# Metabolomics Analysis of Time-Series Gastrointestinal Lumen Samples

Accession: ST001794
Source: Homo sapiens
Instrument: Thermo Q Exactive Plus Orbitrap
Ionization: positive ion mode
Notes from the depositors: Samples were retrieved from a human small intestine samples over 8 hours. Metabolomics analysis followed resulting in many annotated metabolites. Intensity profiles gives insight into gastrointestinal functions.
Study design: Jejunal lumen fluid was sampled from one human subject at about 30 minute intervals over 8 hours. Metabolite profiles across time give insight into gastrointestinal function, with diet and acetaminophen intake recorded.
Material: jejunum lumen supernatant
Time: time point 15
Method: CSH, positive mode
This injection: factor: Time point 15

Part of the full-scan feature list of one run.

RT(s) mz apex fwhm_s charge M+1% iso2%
505 149.0239 1.6e6 2 - - -
507 214.1023 1.1e6 11 - - -
509 141.0010 5.5e6 33 - - -
509 149.0239 1.8e6 3 - - -
511 214.1012 1.0e6 14 - - -
512 863.6776 8.9e5 5 1 65 17
515 149.0239 1.9e6 3 - - -
516 981.2838 1.1e6 5 1 87 58
516 980.2834 1.1e6 5 - - -
517 149.0239 1.8e6 5 - - -
519 214.0858 2.2e6 6 - - -
522 812.6589 1.8e6 4 1 60 18
523 817.6142 2.6e6 4 1 63 19
523 840.6910 9.8e5 4 1 67 24
523 149.0239 1.7e6 5 - - -
530 159.0117 1.3e6 49 - - -
530 413.2678 9.3e6 223 1 26 -
530 149.0239 2.1e6 8 - - -
532 773.6237 1.4e6 5 1 45 15
532 789.5979 9.7e5 6 1 63 22
533 214.1027 1.1e6 27 - - -
533 131.1630 9.7e5 2 - - -
536 149.0239 1.8e6 7 - - -
537 141.0010 5.5e6 35 - - -
542 158.0277 1.7e7 17 - - -
542 1054.3026 1.0e6 4 1 88 86
546 293.2487 9.0e5 6 - - -
546 149.0239 2.0e6 10 - - -
563 429.2418 1.1e6 70 1 31 -
568 772.6117 3.8e6 6 - - -
568 787.5825 2.6e6 5 1 56 19
569 766.6529 1.8e7 5 1 59 19
569 771.6083 6.8e6 6 - - -
569 149.0239 2.5e6 28 - - -
569 773.6151 1.2e6 5 1 23 -
569 131.1629 1.0e6 5 - - -
571 880.7218 3.5e6 5 1 68 22
571 908.7533 1.7e6 5 1 57 -
571 950.8004 9.4e5 5 1 62 27
574 885.6771 3.1e6 5 1 58 20
575 131.1629 1.1e6 9 - - -
577 158.0277 1.7e7 44 - - -
586 149.0239 2.2e6 4 - - -
588 149.0239 2.0e6 3 - - -
590 149.0239 2.1e6 12 - - -
595 214.0858 2.4e6 4 - - -
601 158.0277 1.7e7 10 - - -
605 149.0239 2.0e6 5 - - -
605 713.6235 1.4e6 7 1 62 17
605 687.6079 9.6e5 7 1 52 -
605 708.6683 8.9e5 7 1 56 19
618 131.1634 1.0e6 2 - - -
623 131.1629 1.1e6 5 1 5 -
626 131.1629 1.1e6 5 - - -
628 149.0239 2.3e6 17 - - -
628 711.6078 2.0e6 7 1 51 -
633 671.5767 1.3e6 6 1 48 15
633 131.1629 1.2e6 6 1 3 -
633 214.1477 8.4e5 21 - - -
633 214.1026 1.2e6 105 - - -
636 149.0239 2.3e6 3 - - -
640 149.0239 2.5e6 10 - - -
641 131.1629 1.1e6 7 - - -
644 725.6236 1.2e6 5 1 53 18
647 131.1629 1.2e6 4 - - -
653 699.6079 1.5e6 5 1 54 13
654 214.1027 1.3e6 18 1 11 -
655 149.0239 3.3e6 9 - - -
655 397.3841 1.0e6 6 1 32 -
656 694.6526 1.1e6 6 1 50 -
658 409.3844 9.5e6 4 1 35 5
658 395.3687 1.9e6 4 1 28 -
658 708.6682 1.0e6 4 1 35 23
658 713.6235 8.3e5 7 1 57 15
658 149.0239 4.4e6 4 - - -
658 214.0329 8.7e5 5 - - -
659 141.0010 6.3e6 99 1 9 -
659 369.3530 2.3e7 5 1 27 4
659 668.6370 6.7e6 5 - - -
659 696.6682 1.4e6 5 1 55 -
660 669.6404 3.3e6 5 - - -
660 1319.2398 9.5e5 5 1 120 58
662 149.0239 3.8e6 6 - - -
662 673.5922 3.4e6 6 1 55 15
662 1324.1951 1.5e6 5 1 83 42
667 409.3844 1.6e6 4 1 30 -
667 869.8368 1.2e6 4 1 60 14
667 874.7918 8.6e5 5 1 70 16
668 214.1000 1.1e6 15 - - -
669 131.1633 1.2e6 2 - - -
669 423.4001 8.8e5 5 - - -
671 383.3682 1.2e6 5 1 29 -
677 435.3234 8.8e5 48 - - -
677 214.1022 1.3e6 26 - - -
678 141.0010 6.0e6 23 - - -
679 397.3843 1.9e7 5 1 32 5
679 697.6715 2.5e6 5 - - -
679 701.6234 2.2e6 6 1 44 16
679 1380.2578 1.2e6 6 1 91 60
679 1375.3023 9.4e5 4 1 106 62
681 158.0277 1.9e7 96 - - -
681 696.6682 4.6e6 5 - - -
681 1020.8794 1.3e6 5 1 76 34
681 149.0239 3.5e6 34 - - -
681 724.6997 1.1e6 5 1 52 -
683 214.1024 1.1e6 12 - - -
685 430.9154 1.3e6 217 - - -
688 362.9277 1.1e6 254 - - -
688 139.1235 8.6e5 34 - - -
688 367.3374 2.7e6 3 1 28 -
688 727.6395 1.8e6 5 1 51 16
688 722.6839 1.5e6 3 1 56 15
691 214.1019 1.1e6 4 - - -
693 214.1017 1.1e6 7 1 11 -
702 226.9523 2.6e6 281 - - -
702 414.2712 2.1e6 26 1 18 -
702 214.0327 8.2e5 17 1 12 -
705 158.0277 1.8e7 6 - - -
705 397.3837 8.8e5 5 - - -
707 158.0276 1.9e7 10 - - -
707 141.0010 6.5e6 75 1 6 -
709 1431.3649 3.1e7 4 1 107 61
709 1436.3175 3.4e6 6 1 111 58
709 794.7781 1.8e6 5 1 59 20
709 808.7936 1.4e6 4 1 64 19
709 159.1489 1.2e6 4 - - -
709 159.0374 1.1e6 4 3 19 -
710 729.6545 9.9e6 4 1 58 15
710 752.7311 4.6e6 4 1 59 16
710 1076.0196 4.1e6 4 1 84 34
710 181.1713 1.5e6 4 2 15 -
710 1414.3387 1.2e6 4 1 122 63
710 181.1765 8.8e5 4 2 13 -
710 707.6734 1.0e6 4 1 52 -
710 369.3529 3.2e8 4 1 30 4
710 724.6994 1.4e8 4 1 53 15
710 391.2858 2.9e7 55 1 27 -
710 149.0239 6.5e6 9 1 11 -
710 243.2117 2.0e6 4 1 21 -
710 161.1330 2.0e6 4 1 15 -
710 147.1173 1.8e6 4 - - -
710 135.1173 1.4e6 4 - - -
710 175.1488 1.2e6 4 - - -
710 257.2273 1.1e6 4 1 26 -
710 203.1801 9.8e5 4 - - -
710 214.1482 8.5e5 14 - - -
712 159.0116 2.1e6 176 - - -
713 912.8572 2.0e6 3 1 69 21
715 436.3438 4.6e6 48 - - -
716 159.0117 1.9e6 4 - - -
718 214.0331 8.6e5 10 - - -
719 413.2679 5.7e6 26 1 27 -
719 437.3472 1.3e6 47 - - -
720 158.0277 1.9e7 7 - - -
722 149.0239 4.3e6 5 - - -
722 214.1493 8.4e5 3 - - -
723 369.3530 9.9e5 4 1 27 -
726 214.1477 8.8e5 14 - - -
731 149.0240 6.1e6 11 - - -
731 296.2597 1.3e6 56 - - -
732 214.1000 1.2e6 23 - - -
733 214.1027 1.7e6 42 - - -
735 158.0277 1.9e7 15 - - -
736 149.0239 5.8e6 5 - - -
736 280.2647 1.4e6 55 - - -
736 393.2920 1.3e6 54 1 13 -
736 494.4132 9.6e5 44 - - -
737 125.1078 9.0e5 22 - - -
737 131.1629 1.8e6 4 - - -
738 369.3530 1.2e6 3 1 32 -
740 478.3910 2.3e7 50 1 32 -
740 492.4067 1.6e7 49 1 34 -
740 149.0239 5.6e6 3 1 10 -
740 464.3754 2.3e6 49 - - -
740 131.1629 1.7e6 1 1 4 -
740 139.1235 1.2e6 43 - - -
743 158.0276 1.9e7 7 - - -
744 369.3529 2.4e7 2 1 29 4
744 1045.0097 1.1e7 2 1 78 29
744 1115.0884 3.8e6 2 1 83 38
744 1049.9651 3.3e6 2 1 85 28
744 1129.1040 2.7e6 2 1 89 39
744 1027.9831 2.2e6 2 1 78 35
744 659.6365 1.6e6 2 1 49 -
744 480.3975 1.3e6 49 - - -
744 1073.0401 1.1e6 2 1 73 30
744 338.3431 9.9e5 53 - - -
744 149.0239 4.7e6 10 - - -
744 282.2803 2.0e6 41 - - -
745 214.0858 3.0e6 5 - - -
745 1323.2491 1.0e6 3 1 86 53
746 214.0325 9.2e5 10 - - -
748 1391.3132 2.2e6 2 1 109 57
748 857.7424 6.7e6 3 1 61 21
748 1373.2142 1.2e6 3 1 114 67
748 1387.2296 8.5e5 3 1 114 44
750 214.1489 8.5e5 4 1 8 -
750 1459.3749 1.1e6 3 1 110 57
752 149.0239 4.5e6 6 - - -
752 214.0343 8.7e5 7 - - -
753 216.9235 9.9e5 49 - - -
754 159.0117 2.5e6 48 - - -
755 214.1020 1.3e6 16 1 12 -
757 214.0810 1.6e6 102 - - -
758 228.1059 1.7e6 31 - - -
758 141.0010 5.8e6 5 - - -
759 435.3234 9.3e5 48 - - -
759 125.1079 9.8e5 15 - - -
760 139.1235 1.3e6 17 - - -
760 225.2101 1.0e6 39 - - -
761 130.1596 2.4e7 50 1 0 -
761 131.1629 2.2e6 5 1 4 -
762 430.9155 3.2e6 3 1 9 2
762 362.9278 2.6e6 3 1 6 -
762 498.9032 2.4e6 3 1 9 -
762 702.8665 2.2e6 2 1 12 -
762 566.8911 2.1e6 2 1 10 -
762 634.8791 2.1e6 2 1 9 -
762 770.8545 1.7e6 2 - - -
762 838.8428 1.6e6 2 - - -
762 906.8303 1.1e6 2 - - -
762 158.9647 1.0e6 4 - - -
762 974.8186 9.7e5 2 - - -
762 226.9524 6.1e6 5 1 4 -
762 236.0728 1.9e6 55 1 10 7
762 186.0589 1.2e7 3 1 6 -
762 300.1460 9.6e5 3 1 17 17
762 242.1218 8.6e5 3 - - -
765 540.8918 9.2e5 4 1 5 -
